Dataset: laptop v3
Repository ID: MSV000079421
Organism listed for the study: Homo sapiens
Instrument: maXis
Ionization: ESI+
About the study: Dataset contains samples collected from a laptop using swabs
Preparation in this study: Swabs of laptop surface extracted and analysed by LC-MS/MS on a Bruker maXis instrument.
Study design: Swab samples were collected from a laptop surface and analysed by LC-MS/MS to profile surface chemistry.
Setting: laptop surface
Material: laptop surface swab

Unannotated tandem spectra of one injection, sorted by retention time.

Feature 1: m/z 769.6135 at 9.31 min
No.	mass/charge	Rel. Int.
1	769.6161	999
2	158.9623	760
3	226.9504	636
4	362.9242	315
5	767.5962	287
6	766.6103	179
7	430.9144	172
8	765.6036	170
9	511.3322	154
10	327.2260	142
11	293.8806	140
12	304.9807	140
13	304.0646	135
14	485.2849	133
15	660.6034	131
16	761.5059	129
17	696.4763	124
18	329.2652	122

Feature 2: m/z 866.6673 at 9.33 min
No.	mass/charge	Rel. Int.
1	866.6664	999
2	226.9515	666
3	613.4139	360
4	500.3172	231
5	863.6956	225
6	615.4116	198
7	129.9896	192
8	184.8887	186
9	592.8344	171
10	265.9640	168
11	421.2973	168
12	194.0383	159
13	831.1230	156
14	832.5892	156
15	847.2324	156
16	132.9867	153
17	822.2361	153
18	327.0385	150

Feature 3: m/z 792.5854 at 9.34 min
No.	mass/charge	Rel. Int.
1	792.5963	999
2	757.0290	859
3	756.5349	780
4	226.9555	319
5	265.9636	261
6	789.5629	246
7	757.5306	241
8	362.9261	211
9	790.0635	183
10	758.0377	163
11	747.6740	138
12	758.5286	138
13	710.3510	135
14	790.5746	135
15	594.8745	133
16	161.1929	130
17	739.5293	128
18	789.2004	125

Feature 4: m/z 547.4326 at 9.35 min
No.	mass/charge	Rel. Int.
1	263.1621	999
2	547.4382	446
3	545.3365	166
4	107.0834	143
5	264.1656	143
6	285.0976	134
7	176.8583	128
8	217.1269	128
9	545.2623	128
10	217.1064	125
11	545.3948	125
12	234.0830	119
13	392.0921	117
14	545.4608	117
15	175.0357	114
16	331.1187	114
17	263.0002	105
18	306.2251	99

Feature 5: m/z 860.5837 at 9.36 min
No.	mass/charge	Rel. Int.
1	792.5950	999
2	793.6018	706
3	857.6649	499
4	858.6714	248
5	158.9674	229
6	794.5994	229
7	814.5911	171
8	547.3491	163
9	265.9637	158
10	268.9609	145
11	217.8571	143
12	841.8940	130
13	173.1518	128
14	226.9511	126
15	519.4016	124
16	660.7615	124
17	559.3802	118
18	115.1133	116

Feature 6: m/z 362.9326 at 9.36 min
No.	mass/charge	Rel. Int.
1	226.9496	999
2	158.9631	960
3	361.2316	810
4	243.1091	359
5	131.0493	320
6	227.2097	307
7	344.8898	300
8	163.0743	287
9	221.1184	287
10	129.9884	281
11	244.0970	281
12	233.1135	274
13	271.9106	268
14	361.1978	268
15	90.9738	261
16	160.9634	261
17	305.2099	261
18	123.0816	255

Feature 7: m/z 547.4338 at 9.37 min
No.	mass/charge	Rel. Int.
1	263.1603	999
2	547.4295	424
3	264.1637	400
4	129.9883	160
5	481.2840	149
6	316.3676	125
7	485.6827	115
8	265.1664	110
9	291.2239	108
10	461.4044	105
11	298.3528	103
12	126.0309	101
13	264.2657	96
14	260.1634	89
15	545.4083	84
16	180.1316	81
17	247.0635	81
18	413.2102	81

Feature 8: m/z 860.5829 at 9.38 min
No.	mass/charge	Rel. Int.
1	792.5988	999
2	793.6014	437
3	857.6715	364
4	226.9511	209
5	858.6782	176
6	794.6052	139
7	573.2983	122
8	857.5577	98
9	516.3511	82
10	531.3885	78
11	158.9625	67
12	389.2658	66
13	546.3350	65
14	703.4937	61
15	770.8457	61
16	657.4987	60
17	841.9164	60
18	305.1749	59

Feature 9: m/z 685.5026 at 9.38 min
No.	mass/charge	Rel. Int.
1	401.2285	999
2	402.2345	335
3	685.4999	334
4	226.9495	168
5	682.4804	144
6	90.9765	119
7	501.3914	112
8	443.3372	104
9	681.5653	97
10	125.0906	96
11	683.5062	94
12	613.4821	92
13	292.1715	89
14	401.6985	89
15	402.3294	89
16	622.5087	89
17	277.9142	86
18	404.2616	86

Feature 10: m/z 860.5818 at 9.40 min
No.	mass/charge	Rel. Int.
1	792.5958	999
2	857.6721	386
3	793.5984	323
4	858.6772	284
5	794.6010	220
6	226.9520	183
7	265.9589	134
8	603.3477	127
9	857.5991	104
10	831.0924	70
11	814.5878	68
12	423.8522	67
13	245.0827	66
14	284.9171	66
15	836.5302	66
16	129.9914	64
17	173.1490	64
18	502.7905	63

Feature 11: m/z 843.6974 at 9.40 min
No.	mass/charge	Rel. Int.
1	433.3434	999
2	434.3451	281
3	840.6620	277
4	226.9540	244
5	158.9698	237
6	841.6644	229
7	265.9601	217
8	841.9155	194
9	757.0167	190
10	841.1204	169
11	401.9416	149
12	435.3504	147
13	362.9315	140
14	841.7043	136
15	185.1403	134
16	839.6635	132
17	756.5275	130
18	299.1968	126

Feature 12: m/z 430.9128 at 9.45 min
No.	mass/charge	Rel. Int.
1	158.9638	999
2	226.9536	725
3	365.2181	145
4	312.2953	130
5	363.1841	119
6	182.9846	117
7	416.4621	117
8	375.2464	114
9	226.9995	110
10	283.2634	108
11	362.1843	106
12	365.1337	99
13	197.9663	97
14	366.1307	97
15	168.8222	93
16	341.2025	93
17	153.9815	91
18	85.0138	84

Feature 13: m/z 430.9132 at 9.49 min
No.	mass/charge	Rel. Int.
1	226.9515	999
2	158.9638	659
3	173.0024	136
4	295.0197	133
5	204.2064	131
6	94.9684	118
7	239.0311	118
8	91.8912	116
9	302.2151	113
10	120.9835	111
11	132.9866	111
12	90.9757	108
13	259.1281	103
14	316.0985	103
15	389.1438	103
16	66.0187	101
17	129.9881	98
18	312.3135	98

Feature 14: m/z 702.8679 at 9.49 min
No.	mass/charge	Rel. Int.
1	226.9513	999
2	362.9258	478
3	430.9132	465
4	158.9643	237
5	365.1323	181
6	294.9426	126
7	363.9256	122
8	498.9044	118
9	667.9633	107
10	699.5249	100
11	265.9637	98
12	363.2712	89
13	566.8917	89
14	227.9519	84
15	700.6741	82
16	699.8427	79
17	673.4566	77
18	634.8851	76

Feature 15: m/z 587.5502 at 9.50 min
No.	mass/charge	Rel. Int.
1	587.5463	999
2	544.3005	120
3	585.4417	115
4	321.0924	106
5	266.9878	104
6	158.9624	99
7	181.9665	97
8	386.1370	92
9	443.3117	92
10	558.5377	92
11	142.9777	90
12	230.9322	90
13	517.4266	90
14	228.1395	88
15	455.3118	88
16	159.1016	86
17	234.0552	86
18	129.9888	81

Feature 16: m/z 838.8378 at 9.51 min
No.	mass/charge	Rel. Int.
1	226.9503	999
2	362.9244	313
3	158.9648	241
4	430.9109	226
5	432.9136	88
6	836.0601	88
7	835.6190	83
8	129.9886	81
9	498.8928	80
10	265.9564	74
11	135.8775	70
12	87.8681	69
13	229.0168	68
14	176.1865	63
15	822.6099	62
16	515.3512	61
17	278.2362	58
18	588.3817	58

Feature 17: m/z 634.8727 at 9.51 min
No.	mass/charge	Rel. Int.
1	158.9632	999
2	226.9482	821
3	430.9113	318
4	129.9878	230
5	365.1298	146
6	633.2543	143
7	302.9789	136
8	227.9527	117
9	330.7881	117
10	362.9166	115
11	122.8495	112
12	265.9794	112
13	294.9384	112
14	90.9726	110
15	191.0244	107
16	259.1019	107
17	316.2321	104
18	112.9729	102

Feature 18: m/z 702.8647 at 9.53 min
No.	mass/charge	Rel. Int.
1	226.9526	999
2	158.9654	429
3	362.9205	120
4	294.9521	65
5	700.4425	65
6	140.9496	62
7	225.1667	62
8	466.0672	62
9	291.9163	61
10	446.2809	61
11	90.9775	60
12	644.7872	58
13	648.1089	58
14	498.8893	57
15	128.9518	56
16	158.0898	56
17	401.2227	56
18	551.5012	55

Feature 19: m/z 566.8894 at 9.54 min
No.	mass/charge	Rel. Int.
1	226.9515	999
2	158.9636	555
3	227.9576	316
4	282.2786	243
5	158.1699	144
6	166.8257	141
7	300.9443	125
8	291.2440	120
9	223.9955	115
10	563.4831	115
11	90.9955	110
12	299.3080	107
13	301.0754	107
14	182.9684	105
15	265.9620	105
16	159.9711	102
17	207.1380	102
18	281.2822	99

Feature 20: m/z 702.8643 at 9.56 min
No.	mass/charge	Rel. Int.
1	226.9514	999
2	430.9135	414
3	362.9270	310
4	158.9634	296
5	294.9385	161
6	431.9193	84
7	498.8976	84
8	363.9301	62
9	635.4606	56
10	333.9539	55
11	364.9331	53
12	228.9630	52
13	265.9644	49
14	566.8953	49
15	699.4720	49
16	178.8337	47
17	682.8193	43
18	568.8869	42

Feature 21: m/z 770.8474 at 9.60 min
No.	mass/charge	Rel. Int.
1	226.9506	999
2	158.9640	558
3	362.9277	313
4	430.9124	142
5	363.9247	46
6	228.9532	43
7	294.9409	41

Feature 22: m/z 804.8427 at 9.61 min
No.	mass/charge	Rel. Int.
1	226.9505	999
2	362.9266	626
3	430.9151	584
4	158.9629	344
5	566.8877	326
6	498.9020	211
7	702.8656	195
8	634.8808	175
9	265.9608	152
10	294.9470	146
11	770.8425	140
12	401.9372	106
13	218.9197	96
14	801.5712	94
15	227.9533	91
16	431.9164	91
17	635.8842	87
18	703.8540	85

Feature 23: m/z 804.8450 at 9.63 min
No.	mass/charge	Rel. Int.
1	226.9515	999
2	362.9258	577
3	430.9124	423
4	158.9662	241
5	566.8864	162
6	498.8991	146
7	634.8798	127
8	294.9334	120
9	770.8494	90
10	90.9764	63
11	702.8673	61
12	228.9610	55
13	567.8928	55
14	802.6321	54
15	294.9382	51
16	104.0125	50
17	539.3467	44
18	432.9176	43

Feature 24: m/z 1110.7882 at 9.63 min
No.	mass/charge	Rel. Int.
1	226.9507	999
2	430.9114	845
3	498.9012	714
4	702.8597	657
5	566.8886	502
6	770.8507	440
7	362.9263	420
8	974.8033	358
9	634.8793	288
10	906.8157	271
11	158.9636	256
12	838.8331	254
13	1042.7888	180
14	294.9365	172
15	1110.7852	169
16	872.8342	152
17	228.9510	149
18	567.8874	142

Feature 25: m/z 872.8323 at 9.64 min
No.	mass/charge	Rel. Int.
1	226.9504	999
2	158.9646	352
3	430.9140	320
4	362.9265	310
5	498.8990	293
6	566.8915	220
7	228.9567	166
8	702.8598	152
9	770.8502	130
10	634.8765	116
11	838.8400	109
12	294.9335	98
13	227.9552	97
14	265.9702	95
15	432.9129	74
16	431.9223	71
17	771.3956	67
18	703.8522	64

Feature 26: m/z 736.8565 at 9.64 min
No.	mass/charge	Rel. Int.
1	226.9515	999
2	362.9223	633
3	430.9136	398
4	158.9635	336
5	566.8858	190
6	498.9001	155
7	294.9379	131
8	702.8644	131
9	634.8708	65
10	430.9609	63
11	363.9314	54
12	681.9243	49
13	431.9113	47
14	465.2167	47
15	520.5377	46
16	499.9127	44
17	275.2644	43

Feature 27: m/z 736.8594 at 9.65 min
No.	mass/charge	Rel. Int.
1	226.9523	999
2	430.9132	559
3	158.9641	343
4	566.8845	313
5	362.9274	307
6	702.8695	161
7	294.9354	148
8	431.9253	140
9	498.9024	140
10	265.9674	112
11	227.9569	96
12	634.8721	92
13	363.9327	80
14	426.8715	77
15	436.9260	77
16	567.8969	77
17	712.4528	77
18	327.1219	70

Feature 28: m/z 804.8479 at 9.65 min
No.	mass/charge	Rel. Int.
1	226.9525	999
2	362.9272	856
3	430.9137	469
4	158.9636	267
5	498.9043	263
6	227.9595	217
7	634.8722	195
8	702.8613	193
9	770.8569	192
10	431.0188	178
11	430.9637	158
12	566.8920	142
13	401.9224	120
14	294.9398	118
15	158.9948	115
16	97.0613	112
17	64.9088	105
18	286.9913	105

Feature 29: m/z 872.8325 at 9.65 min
No.	mass/charge	Rel. Int.
1	226.9516	999
2	430.9123	560
3	362.9235	295
4	158.9654	245
5	702.8724	214
6	294.9448	185
7	770.8541	162
8	634.8795	144
9	566.8782	142
10	498.9018	129
11	431.9234	126
12	401.9461	118
13	283.0180	113
14	529.1182	98
15	583.8209	98
16	838.8468	91
17	377.3575	90
18	264.8580	88

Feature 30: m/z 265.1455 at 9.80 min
No.	mass/charge	Rel. Int.
1	265.1454	999
2	226.8885	353
3	179.8827	315
4	207.8855	315
5	221.1947	298
6	141.9546	292
7	138.9757	281
8	204.8831	281
9	251.8336	281
10	233.9668	270
11	209.8858	265
12	184.8830	260
13	169.8856	254
14	263.1156	254
15	179.0968	248
16	223.1539	232
17	105.0719	226
18	172.8610	226
